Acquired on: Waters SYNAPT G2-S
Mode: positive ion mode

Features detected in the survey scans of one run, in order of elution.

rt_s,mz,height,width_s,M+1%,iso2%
434,469.203,6.2e2,37,-,-
434,519.256,4.2e2,31,-,-
434,236.169,3.9e2,25,-,-
434,193.158,3.2e2,36,-,-
438,343.173,8.5e2,13,-,-
438,110.010,2.4e2,36,-,-
442,337.236,9.2e2,28,-,-
442,412.282,5.7e2,16,-,-
442,279.155,5.4e2,25,-,-
442,495.258,5.4e2,25,-,-
442,140.995,4.3e2,25,-,-
442,353.233,1.8e2,28,-,-
447,465.208,1.4e3,21,-,-
447,419.205,1.1e3,16,-,-
447,132.057,3.2e2,72,-,-
447,273.145,2.9e2,28,-,-
450,193.123,1.1e3,20,-,-
450,507.256,8.8e2,13,-,-
450,361.197,3.9e2,25,-,-
450,401.230,3.3e2,25,-,-
450,115.055,2.5e2,16,-,-
455,117.960,1.1e3,144,-,-
455,537.303,1.1e3,20,-,-
455,149.023,9.8e2,25,-,-
455,351.254,4.4e2,28,-,-
455,431.238,3.1e2,28,-,-
455,279.160,2.6e2,64,-,-
458,221.162,4.0e2,89,-,-
458,361.147,3.0e2,36,-,-
458,220.936,2.7e2,31,-,-
458,182.963,2.6e2,84,-,-
458,335.180,1.9e2,31,-,-
462,135.044,9.6e2,33,-,-
462,315.177,2.7e2,25,-,-
462,161.096,2.1e2,15,-,-
462,178.123,2.1e2,67,-,-
466,229.067,2.3e2,39,-,-
470,142.986,6.0e2,40,-,-
470,140.962,1.7e2,56,-,-
475,219.176,4.3e2,28,-,-
475,125.988,3.9e2,20,-,-
475,119.088,2.9e2,76,-,-
475,249.146,2.2e2,67,-,-
475,111.092,2.0e2,48,-,-
475,124.076,1.8e2,39,-,-
475,107.087,1.6e2,28,-,-
478,125.972,3.7e2,64,-,-
478,226.159,2.6e2,67,-,-
478,303.192,2.5e2,44,-,-
478,178.125,1.7e2,48,-,-
483,116.973,4.4e2,56,-,-
483,405.174,3.7e2,61,-,-
483,101.958,2.7e2,84,-,-
483,189.114,2.3e2,36,-,-
483,137.109,2.1e2,44,-,-
483,445.168,1.6e2,36,-,-
486,345.204,4.8e2,76,-,-
486,243.885,3.6e2,43,-,-
486,145.104,2.8e2,39,-,-
490,259.167,1.0e3,20,-,-
490,285.208,3.6e2,12,-,-
494,102.955,7.3e2,132,-,-
494,140.995,6.0e2,24,-,-
494,112.967,4.5e2,92,-,-
494,195.088,3.1e2,69,-,-
494,149.083,2.5e2,31,-,-
498,395.241,1.5e3,16,-,-
502,301.141,1.2e3,13,-,-
502,271.189,1.2e3,16,-,-
502,436.344,6.9e2,23,44,-
502,249.184,6.3e2,24,-,-
502,143.960,5.0e2,197,-,-
502,325.199,3.8e2,33,-,-
502,135.971,1.7e2,20,-,-
502,141.937,1.5e2,23,-,-
506,126.961,8.8e2,99,-,-
506,174.090,4.9e2,132,-,-
506,118.067,4.9e2,36,-,-
506,215.890,3.8e2,84,-,-
506,321.203,2.4e2,44,-,-
506,104.955,2.4e2,56,-,-
511,385.177,1.3e3,31,-,-
511,235.169,6.9e2,31,-,-
511,337.177,2.0e2,28,-,-
514,165.992,5.9e2,112,-,-
514,293.210,5.4e2,51,-,-
514,351.253,1.7e2,25,-,-
517,100.511,8.1e2,36,-,-
517,167.988,3.3e2,69,-,-
517,441.219,2.8e2,28,-,-
517,365.231,2.7e2,36,-,-
517,236.173,2.5e2,36,-,-
522,277.179,1.1e3,23,-,-
522,163.075,8.9e2,20,-,-
522,105.034,7.9e2,25,-,-
522,301.161,4.2e2,20,-,-
522,309.205,3.1e2,36,-,-
522,251.125,2.4e2,76,-,-
522,337.240,2.2e2,31,-,-
522,176.117,1.8e2,28,-,-
526,279.193,8.3e2,21,-,-
526,317.209,8.0e2,16,-,-
526,143.982,3.9e2,124,-,-
526,215.889,2.6e2,41,-,-
526,804.482,2.3e2,20,-,-
530,138.981,2.8e2,61,-,-
534,625.358,1.1e3,13,-,-
534,397.326,3.4e2,21,-,-
534,319.223,3.1e2,48,-,-
534,114.092,2.0e2,36,-,-
539,526.837,1.3e3,12,-,-
539,508.383,7.0e2,23,-,-
539,142.985,4.2e2,53,-,-
539,315.176,4.0e2,32,-,-
539,108.068,3.5e2,35,-,-
542,722.504,1.3e3,15,-,-
542,420.886,2.5e2,40,-,-
546,291.230,1.4e3,20,-,-
546,321.241,9.8e2,44,-,-
546,343.224,9.3e2,28,-,-
550,482.314,1.0e3,17,-,-
554,399.215,1.1e3,20,-,-
554,367.244,7.4e2,25,-,-
554,707.483,4.5e2,28,-,-
554,333.153,4.1e2,45,-,-
554,312.220,4.0e2,24,-,-
554,343.219,3.8e2,28,-,-
554,221.116,3.0e2,40,-,-
559,305.245,1.2e3,28,-,-
559,313.213,1.2e3,28,-,-
559,307.226,8.3e2,21,-,-
559,220.112,7.4e2,105,-,-
559,339.160,3.5e2,20,-,-
559,165.104,2.4e2,48,-,-
562,579.350,1.4e3,15,-,-
562,533.345,1.2e3,25,-,-
562,531.383,8.3e2,37,-,-
562,247.164,3.5e2,25,-,-
567,622.470,8.0e2,25,-,-
567,535.324,7.4e2,15,-,-
567,350.254,7.2e2,93,-,-
567,181.073,5.4e2,65,-,-
567,302.078,5.1e2,146,-,-
567,335.217,3.7e2,20,-,-
567,415.271,3.6e2,53,-,-
567,133.077,3.4e2,37,-,-
567,524.824,3.3e2,40,-,-
567,192.139,2.5e2,45,-,-
571,187.127,1.3e3,248,-,-
571,355.245,1.3e3,20,-,-
571,501.375,1.1e3,12,-,-
571,319.261,8.1e2,25,-,-
571,284.814,5.4e2,45,-,-
571,242.847,4.9e2,60,-,-
571,228.234,4.1e2,33,-,-
571,533.221,3.4e2,60,-,-
574,360.244,1.4e3,205,-,-
574,427.245,1.2e3,20,42,-
574,207.111,8.3e2,152,-,-
574,289.154,6.5e2,85,-,-
574,595.343,6.3e2,20,-,-
574,339.250,6.1e2,35,-,-
574,664.518,6.0e2,28,-,-
574,295.151,4.9e2,32,-,-
574,388.850,4.0e2,77,-,-
574,445.169,3.8e2,40,-,-
574,137.072,3.7e2,65,-,-
574,195.123,3.3e2,81,-,-
574,401.142,2.7e2,25,-,-
574,136.076,2.5e2,28,-,-
579,575.411,1.3e3,15,-,-
579,114.067,1.1e3,109,-,-
579,359.106,7.0e2,28,-,-
579,241.180,6.1e2,28,-,-
579,104.071,4.7e2,88,-,-
579,427.298,4.7e2,25,-,-
579,376.318,4.6e2,45,-,-
579,185.890,4.6e2,88,-,-
579,258.822,4.2e2,113,-,-
579,608.787,4.2e2,81,-,-
579,114.092,3.8e2,108,-,-
579,705.525,2.8e2,40,-,-
579,138.055,2.8e2,63,-,-
579,338.342,2.2e2,32,-,-
582,327.101,1.5e3,28,-,-
582,329.225,1.3e3,25,-,-
582,413.288,1.1e3,17,-,-
582,201.110,4.5e2,45,-,-
582,719.542,3.8e2,33,-,-
582,473.348,3.8e2,40,-,-
582,232.812,3.3e2,57,-,-
582,577.246,2.9e2,93,-,-
582,134.097,2.6e2,28,-,-
587,282.222,1.6e3,116,-,-
587,369.260,9.3e2,20,-,-
587,427.304,8.4e2,32,-,-
587,320.864,7.1e2,85,-,-
587,226.159,6.7e2,113,-,-
587,193.132,5.6e2,161,-,-
587,373.220,5.5e2,33,-,-
